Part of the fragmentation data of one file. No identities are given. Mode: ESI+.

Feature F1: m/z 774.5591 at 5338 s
mz,intensity
774.560,100
184.070,92
233.168,71
743.566,50
646.421,43
584.362,41
647.932,41
434.343,39
746.556,34
745.545,25
640.488,24
464.310,24
310.304,23
429.367,22
768.704,22
559.243,22
763.459,16
585.471,16
767.536,16
186.075,15
766.539,14
768.540,11
654.516,11
756.565,10
769.145,8
770.233,6
731.476,6
743.623,5
233.214,5
767.184,4
584.412,4
619.482,2

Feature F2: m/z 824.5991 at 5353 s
mz,intensity
184.073,100
641.496,29
684.120,27
792.558,8
184.130,8
765.428,7
528.354,7
501.316,5
296.785,3

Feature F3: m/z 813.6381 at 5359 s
mz,intensity
184.072,100
813.630,21
795.610,15
511.390,7
185.075,5
796.616,5
502.322,5
214.085,5
179.032,3
241.946,3
751.560,3
451.319,3
571.412,3
804.533,2
673.532,2
794.594,2
104.107,2
608.513,2
184.122,2
754.515,2
510.388,2
674.091,2
746.822,1
662.428,1
476.353,1
623.565,1
620.781,1
525.322,1
524.307,1

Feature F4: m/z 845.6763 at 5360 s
mz,intensity
184.071,100
845.669,30
185.076,23
786.446,7
827.638,5
827.670,3
185.103,2
184.120,2

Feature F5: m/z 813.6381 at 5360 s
mz,intensity
184.071,100
795.601,60
214.079,56
813.628,47
87.103,40
666.274,38
630.499,23
781.591,20
526.334,20
805.523,15
478.323,14
553.335,8
795.977,6
685.946,4
214.139,2

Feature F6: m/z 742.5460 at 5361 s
mz,intensity
184.072,100
742.550,68
185.074,28
683.453,23
69.069,14
683.498,13
601.517,9
417.047,8
600.495,6
537.477,5
559.461,2
184.116,2
185.131,1

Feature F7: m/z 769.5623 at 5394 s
mz,intensity
184.073,100
769.572,64
185.076,50
628.523,29
710.479,13
287.243,13
133.099,13
626.516,10
627.514,6
711.473,6
146.979,5
564.491,4
628.421,4
184.149,3
629.530,2
399.713,2
709.432,2
185.129,1

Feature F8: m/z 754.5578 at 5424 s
mz,intensity
184.071,100
614.541,11
613.521,4
184.125,2

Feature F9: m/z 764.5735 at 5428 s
mz,intensity
186.076,100
184.071,52
106.113,34
187.081,34
185.071,28
623.536,28
705.492,17
705.462,13
706.464,9
184.110,3

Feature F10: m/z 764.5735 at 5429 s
mz,intensity
185.075,100
184.071,79
186.074,21
185.136,3
121.051,2

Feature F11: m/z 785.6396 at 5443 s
mz,intensity
184.071,100
185.074,17
186.076,3
86.097,2
726.491,2
767.626,2
522.337,1

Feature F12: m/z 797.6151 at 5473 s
mz,intensity
184.072,100
797.618,73
786.603,16
185.075,14
186.077,12
86.097,9
146.977,6
787.588,5
656.557,5
749.503,5
655.542,4
125.000,4
85.100,3
738.508,3
200.155,3
751.492,2
496.293,2
603.526,2
135.118,2
614.531,1
750.510,1
655.429,1
737.500,1
615.512,1
184.796,1

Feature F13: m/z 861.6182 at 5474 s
mz,intensity
861.617,100
184.073,82
802.548,7
185.076,6
124.998,5
183.801,5
676.541,5
81.070,4
832.561,4
547.373,3
406.261,3
679.573,2
86.094,2
805.572,1
816.546,1

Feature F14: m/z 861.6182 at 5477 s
mz,intensity
861.614,100
184.073,35
802.520,9
122.103,5
679.521,4
802.467,3
793.615,2
608.506,2
259.223,2
838.078,1
678.539,1
804.348,1
308.966,1

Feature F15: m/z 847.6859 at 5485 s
mz,intensity
184.073,100
847.678,17
146.980,6
788.520,4
789.517,4
286.000,4
184.031,4
185.075,3
124.999,3
187.079,3
236.941,2
106.073,2
837.604,1
666.954,1
521.263,1
833.576,1

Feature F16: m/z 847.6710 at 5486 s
mz,intensity
184.072,100
173.931,8
86.096,7
185.072,6
146.980,6
186.079,5
664.529,4
788.518,4
60.080,4
678.460,3
429.087,2
665.531,1
184.130,1
184.191,1
530.358,1
746.599,1
408.179,1
841.527,1
800.516,1

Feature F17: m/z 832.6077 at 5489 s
mz,intensity
773.497,100
553.303,71
649.574,65
506.356,57
650.501,36
814.686,21
551.357,16
650.637,9
184.073,8
393.308,3

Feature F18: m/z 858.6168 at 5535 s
mz,intensity
246.087,100
799.521,89
675.516,51
814.508,29
846.628,26
800.536,22
833.626,21
840.712,15
518.385,11

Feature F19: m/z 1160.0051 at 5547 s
mz,intensity
591.492,100
592.493,20
688.276,7
995.561,7
726.866,5
875.077,5
1055.657,4
871.633,4
464.946,2
850.571,1

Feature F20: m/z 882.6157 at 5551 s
mz,intensity
882.622,100
184.070,98
815.622,53
238.079,49
838.483,48
836.592,39
532.224,37
859.651,36
534.383,32
596.249,29
273.190,26
614.532,25
613.582,24
293.003,20
823.583,18
373.003,18
858.947,18
819.521,16
678.697,16
465.353,14
837.607,13
602.394,11
221.226,10
821.656,10
816.664,10
822.618,8
518.362,8
541.411,8
332.988,7
870.650,7
521.803,4
823.620,3

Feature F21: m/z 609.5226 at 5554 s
mz,intensity
609.526,100
219.172,30
279.284,24
81.070,20
343.224,16
262.249,13
287.162,12
220.175,12
591.591,11
221.077,9
329.293,6
296.863,3
231.104,3
574.574,2
219.786,2
280.279,1
81.096,1
203.141,1
279.345,1

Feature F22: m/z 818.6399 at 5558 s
mz,intensity
184.070,100
818.642,93
510.837,44
517.814,30
789.105,28
91.052,24
604.522,20
599.587,20
641.577,19
669.927,19
734.493,19
627.576,18
785.149,16
292.298,12
616.596,10
759.534,10
314.081,9
361.270,9
759.494,6
433.717,5
598.579,4
165.165,4
510.931,1
785.268,1

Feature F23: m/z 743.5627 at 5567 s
mz,intensity
743.558,100
184.070,39
730.724,35
697.540,35
81.071,34
313.276,30
376.211,25
375.223,16
672.891,15
503.116,14
466.383,12
602.516,9
727.040,5
406.301,4

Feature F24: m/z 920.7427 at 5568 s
mz,intensity
789.997,100
677.973,94
559.394,39
613.481,33

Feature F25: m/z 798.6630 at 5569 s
mz,intensity
184.073,100
618.612,7
780.669,7
619.620,5
264.263,4
250.253,3
125.001,3
335.697,3
781.680,2
739.567,2
146.979,2

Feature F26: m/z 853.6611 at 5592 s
mz,intensity
853.659,100
184.072,55
835.666,21
185.077,19
86.096,15
87.098,13
670.600,10
572.763,9
836.669,9
632.380,7
811.569,7
650.442,7
206.052,6
711.484,6
573.406,5
819.638,5
492.373,5
421.055,4
835.589,4
523.386,4
506.029,4
813.546,3
786.618,3
849.435,3
518.423,3
812.575,3
186.079,3
808.655,3
793.565,3
837.662,2
785.429,2
796.615,2
776.587,2
751.568,2
308.249,2
836.602,2

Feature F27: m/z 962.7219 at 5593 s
mz,intensity
603.532,100
744.554,67
962.721,63
74.094,27
604.534,23
142.021,21
908.610,20
356.085,16
360.188,13
219.172,12
745.106,10
345.976,9
745.484,8
544.675,7
615.506,7
745.066,7
916.698,6
960.624,6
748.954,5
577.514,5
745.569,4
564.682,4
930.586,3
744.952,3
944.628,3
826.564,3
687.833,2
744.667,2
603.933,2
603.839,2

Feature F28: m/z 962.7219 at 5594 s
mz,intensity
962.723,100
603.534,82
744.554,57
817.938,28
142.024,28
745.568,16
123.118,13
611.520,11
930.591,10
654.447,8
945.745,8
604.548,7
604.189,7
778.203,6
904.693,6
809.656,6
892.125,6
851.022,5
851.405,5
491.370,5
852.328,4
796.460,4
895.741,4
646.100,4
746.147,4
888.651,3
604.505,3
727.596,2
824.094,2
652.481,1
55.053,1
945.807,1
746.033,1
142.072,1

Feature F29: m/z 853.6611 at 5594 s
mz,intensity
853.660,100
599.495,21
185.076,20
184.071,15
836.659,10
164.004,10
160.121,10
794.554,10
835.660,9
810.634,8
783.274,8
548.283,8
785.428,8
421.126,7
692.620,6
380.335,5
671.573,4
519.432,4
125.000,4
520.407,4
776.610,4
572.363,4
794.593,4
788.569,3
544.357,3
520.332,3
849.650,3
643.610,2
653.606,2
687.566,2
242.010,2
793.564,2
515.231,2
604.345,2

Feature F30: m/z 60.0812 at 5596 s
mz,intensity
44.050,100
45.058,97
44.096,6

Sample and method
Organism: Homo sapiens
MS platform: 6545 Q-TOF LC/MS
Study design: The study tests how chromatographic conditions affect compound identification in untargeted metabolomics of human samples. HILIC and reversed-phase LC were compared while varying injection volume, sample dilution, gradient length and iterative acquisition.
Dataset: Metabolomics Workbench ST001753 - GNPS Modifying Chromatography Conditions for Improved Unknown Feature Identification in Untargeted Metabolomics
